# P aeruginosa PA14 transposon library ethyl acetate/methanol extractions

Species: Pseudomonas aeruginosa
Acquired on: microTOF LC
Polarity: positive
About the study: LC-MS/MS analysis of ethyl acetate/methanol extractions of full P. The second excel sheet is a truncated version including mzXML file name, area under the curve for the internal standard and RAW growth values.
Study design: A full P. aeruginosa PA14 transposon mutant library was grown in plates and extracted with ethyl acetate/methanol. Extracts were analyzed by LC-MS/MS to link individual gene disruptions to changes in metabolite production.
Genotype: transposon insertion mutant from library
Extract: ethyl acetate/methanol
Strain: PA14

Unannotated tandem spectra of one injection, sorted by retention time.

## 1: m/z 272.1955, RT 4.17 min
dominant [60-100%]:
159.0683, 184.0745, 270.1836
major [25-60%]:
172.0745, 185.0817
minor [5-25%]:
160.0724, 162.0513, 168.0815, 173.0793, 175.0636, 186.0880
trace [0-5%]:
198.0873

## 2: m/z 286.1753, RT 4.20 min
dominant [60-100%]:
159.0681, 184.0747, 198.0908
major [25-60%]:
158.0588, 162.0547, 185.0792
minor [5-25%]:
132.0377, 160.0771, 172.0773, 174.0509, 175.0624, 176.0694, 183.0674, 186.0809, 188.0668, 197.0771, 199.0957, 200.0972, 212.1058, 226.1250, 240.1353, 270.1860

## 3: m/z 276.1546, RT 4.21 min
dominant [60-100%]:
175.0629
major [25-60%]:
202.0837, 274.1856
minor [5-25%]:
146.0607, 147.0654, 159.0682, 162.0553, 174.0579, 176.0677, 186.0891, 188.0700, 230.1191, 273.2043
trace [0-5%]:
132.0450, 172.0725, 256.1670

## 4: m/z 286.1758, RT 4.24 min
dominant [60-100%]:
159.0658, 184.0761, 198.0913
major [25-60%]:
158.0584, 162.0546, 172.0772, 183.0666
minor [5-25%]:
146.0602, 160.0716, 170.0607, 175.0643, 185.0786, 186.0813, 187.0553, 188.0689, 197.0838, 199.0925, 200.0977, 201.0768, 212.1041, 226.1219, 240.1396

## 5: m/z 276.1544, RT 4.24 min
dominant [60-100%]:
175.0624
major [25-60%]:
274.1812, 276.1573
minor [5-25%]:
146.0594, 147.0634, 159.0626, 176.0641, 188.0713, 202.0828, 230.1220, 273.2006
trace [0-5%]:
189.0764

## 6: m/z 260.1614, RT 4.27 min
dominant [60-100%]:
260.1640
major [25-60%]:
175.0619
minor [5-25%]:
146.0595, 147.0670, 176.0666, 186.0549, 188.0686, 258.1470
trace [0-5%]:
174.0515

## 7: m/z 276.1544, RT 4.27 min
dominant [60-100%]:
175.0616, 274.1822
major [25-60%]:
146.0592, 159.0666, 273.2015, 276.1576
minor [5-25%]:
104.0470, 133.0498, 147.0640, 158.0575, 160.0647, 172.0767, 173.0761, 174.0776, 176.0642, 188.0694, 189.0810, 190.0811, 202.0861, 230.1148, 244.1296, 269.9142

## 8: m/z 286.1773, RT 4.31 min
dominant [60-100%]:
184.0743, 198.0901, 286.1807
major [25-60%]:
159.0674
minor [5-25%]:
146.0576, 158.0590, 160.0735, 162.0547, 172.0749, 174.0533, 175.0636, 176.0680, 183.0668, 185.0806, 186.0784, 188.0685, 199.0939, 212.1056, 226.1216, 240.1366
trace [0-5%]:
156.0784, 171.0680

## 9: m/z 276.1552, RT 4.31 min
dominant [60-100%]:
175.0613, 274.1799
major [25-60%]:
146.0579, 188.0678, 273.2039
minor [5-25%]:
144.0387, 147.0664, 158.0669, 159.0604, 160.0671, 162.0594, 172.0694, 173.0804, 176.0604, 200.1050, 202.0820, 216.1016
trace [0-5%]:
119.0644, 189.0783

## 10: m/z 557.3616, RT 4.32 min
dominant [60-100%]:
270.1833
major [25-60%]:
272.1995, 286.1774
minor [5-25%]:
194.0206, 199.0964, 245.1324, 271.1860, 273.1993, 282.1234, 287.1805, 288.1943, 289.1985, 374.1642, 412.6500, 437.1786
trace [0-5%]:
210.0908, 253.0737, 294.8874, 401.0533

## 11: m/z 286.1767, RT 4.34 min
dominant [60-100%]:
159.0667, 286.1782
major [25-60%]:
172.0726, 184.0742, 198.0914
minor [5-25%]:
146.0598, 158.0598, 160.0703, 162.0543, 173.0809, 174.0574, 175.0602, 176.0692, 183.0672, 185.0802, 186.0830, 188.0677, 199.0925, 202.0832, 212.1049, 226.1195, 270.1861

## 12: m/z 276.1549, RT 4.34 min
dominant [60-100%]:
175.0621, 274.1816
major [25-60%]:
273.2035
minor [5-25%]:
146.0573, 147.0660, 148.0648, 159.0661, 160.0673, 172.0752, 173.0793, 187.0963, 188.0700, 202.0805, 232.0917, 259.1537, 274.0315
trace [0-5%]:
133.0499, 161.0704, 174.0652, 189.0810, 214.1199, 222.2734

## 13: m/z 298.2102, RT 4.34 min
dominant [60-100%]:
298.2129
major [25-60%]:
159.0664, 172.0747
minor [5-25%]:
156.0765, 160.0764, 171.0726, 173.0793, 185.0704, 188.0741, 194.9453, 198.0882, 199.0966, 214.1153, 244.2094, 244.9671, 269.1713, 282.1837
trace [0-5%]:
136.0814, 176.0690, 243.1547

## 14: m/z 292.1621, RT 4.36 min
dominant [60-100%]:
289.1996
major [25-60%]:
290.2048
minor [5-25%]:
120.0403, 145.0505, 147.0687, 158.0576, 159.0596, 161.0689, 162.0618, 163.0604, 164.0596, 173.0739, 174.0786, 186.0902, 201.1164, 202.1029, 219.1718, 230.1439, 235.1411, 241.1313, 250.0815, 262.0039

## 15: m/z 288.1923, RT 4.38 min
dominant [60-100%]:
288.1960
major [25-60%]:
159.0667
minor [5-25%]:
158.0583, 162.0533, 172.0763, 175.0610, 184.0739, 186.0878, 198.0898, 286.1801
trace [0-5%]:
147.0638, 160.0713, 173.0779, 176.0660, 183.0696, 185.0818, 188.0686, 199.0938, 200.1064, 202.0868, 226.1197, 240.1344

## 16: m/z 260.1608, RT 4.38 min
dominant [60-100%]:
260.1642
major [25-60%]:
175.0620
minor [5-25%]:
146.0578, 147.0676, 176.0651, 186.0559, 188.0692, 258.1476

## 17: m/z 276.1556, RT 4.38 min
dominant [60-100%]:
274.1814
major [25-60%]:
175.0602
minor [5-25%]:
146.0589, 147.0664, 159.0660, 160.0774, 176.0660, 188.0683, 202.0871, 273.2020
trace [0-5%]:
161.0716

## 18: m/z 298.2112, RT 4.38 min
dominant [60-100%]:
298.2157
major [25-60%]:
159.0667, 172.0716
minor [5-25%]:
140.9043, 158.0521, 160.0752, 171.0724, 173.0834, 184.0771, 197.0690, 198.0920, 212.1082, 296.2012
trace [0-5%]:
143.0765, 146.0577, 176.0688, 183.0639, 186.0991, 188.0699, 209.0850, 216.0922, 241.0024

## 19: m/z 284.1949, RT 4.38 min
dominant [60-100%]:
159.0656, 184.0739, 198.0903
major [25-60%]:
175.0611, 183.0666
minor [5-25%]:
130.0663, 132.0471, 144.0416, 158.0588, 160.0683, 162.0513, 172.0771, 173.0836, 185.0817, 186.0782, 188.0637, 199.0958, 212.1084, 226.1194, 240.1357, 254.1519, 268.1640

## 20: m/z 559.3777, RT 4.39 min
dominant [60-100%]:
270.1841, 272.2008
major [25-60%]:
288.1984
minor [5-25%]:
135.0645, 185.0875, 203.1007, 228.1078, 258.1488, 271.1900, 273.1954, 282.9913, 286.1876, 287.1942, 287.3399, 289.1932, 293.1605, 300.1980, 310.1637, 332.8589
trace [0-5%]:
159.0768, 234.0864, 263.1190

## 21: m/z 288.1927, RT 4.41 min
dominant [60-100%]:
288.1967
major [25-60%]:
159.0675
minor [5-25%]:
158.0601, 162.0549, 172.0753, 186.0894, 198.0917, 286.1795
trace [0-5%]:
146.0603, 160.0707, 163.0566, 173.0831, 175.0619, 176.0649, 183.0657, 184.0758, 185.0738, 200.1059, 214.1185, 270.1843

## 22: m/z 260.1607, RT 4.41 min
dominant [60-100%]:
260.1636
major [25-60%]:
175.0620
minor [5-25%]:
146.0605, 147.0667, 186.0571, 258.1508
trace [0-5%]:
133.0501, 159.0627, 174.0519, 176.0620, 184.0815, 187.0588, 188.0710, 189.0775, 201.0805, 202.1031, 217.1059

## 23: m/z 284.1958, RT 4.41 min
dominant [60-100%]:
159.0660, 184.0757, 198.0875
major [25-60%]:
146.0580, 160.0747, 172.0739
minor [5-25%]:
130.0628, 158.0615, 162.0535, 171.0669, 173.0816, 175.0665, 183.0683, 185.0816, 186.0803, 188.0705, 199.0974, 200.0718, 202.0851, 212.1051, 240.1382, 268.1648

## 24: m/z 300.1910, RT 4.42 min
dominant [60-100%]:
298.2147
major [25-60%]:
159.0704, 172.0770, 173.0783
minor [5-25%]:
130.0758, 144.0457, 158.0583, 160.0739, 162.0548, 169.1358, 175.0594, 176.0777, 183.0614, 184.0736, 186.0911, 188.0743, 197.0824, 198.0949, 212.1044, 216.0992, 254.1707, 270.1292

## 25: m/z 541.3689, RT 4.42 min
dominant [60-100%]:
270.1844, 272.2000
minor [5-25%]:
271.1847, 273.2003

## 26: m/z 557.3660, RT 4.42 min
dominant [60-100%]:
270.1844, 272.2007
major [25-60%]:
288.1962
minor [5-25%]:
271.1890, 273.2033, 284.1957, 286.1805, 287.1846, 289.1956
trace [0-5%]:
160.0675

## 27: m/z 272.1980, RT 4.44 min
dominant [60-100%]:
272.2019
major [25-60%]:
159.0682
minor [5-25%]:
172.0753, 184.0753, 185.0824, 270.1849
trace [0-5%]:
160.0714, 168.0787, 173.0804, 175.0625, 186.0875, 198.0897

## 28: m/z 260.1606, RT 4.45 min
dominant [60-100%]:
260.1629
major [25-60%]:
175.0619
minor [5-25%]:
147.0669, 176.0686, 186.0539, 189.0748, 258.1464
trace [0-5%]:
146.0558, 148.0678, 159.0677, 160.0837, 162.0530, 188.0725, 214.0830

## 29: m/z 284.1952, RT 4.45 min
dominant [60-100%]:
159.0674, 172.0768, 184.0753, 198.0889
major [25-60%]:
158.0602, 160.0753, 162.0526, 175.0629, 183.0676, 284.1986
minor [5-25%]:
130.0648, 146.0588, 156.0784, 171.0703, 174.0577, 176.0690, 185.0850, 188.0627, 201.0825, 210.0880, 212.1070, 240.1324

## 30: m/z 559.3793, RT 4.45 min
dominant [60-100%]:
272.2016, 288.1955
major [25-60%]:
270.1822
minor [5-25%]:
271.1859, 273.2090, 289.1998
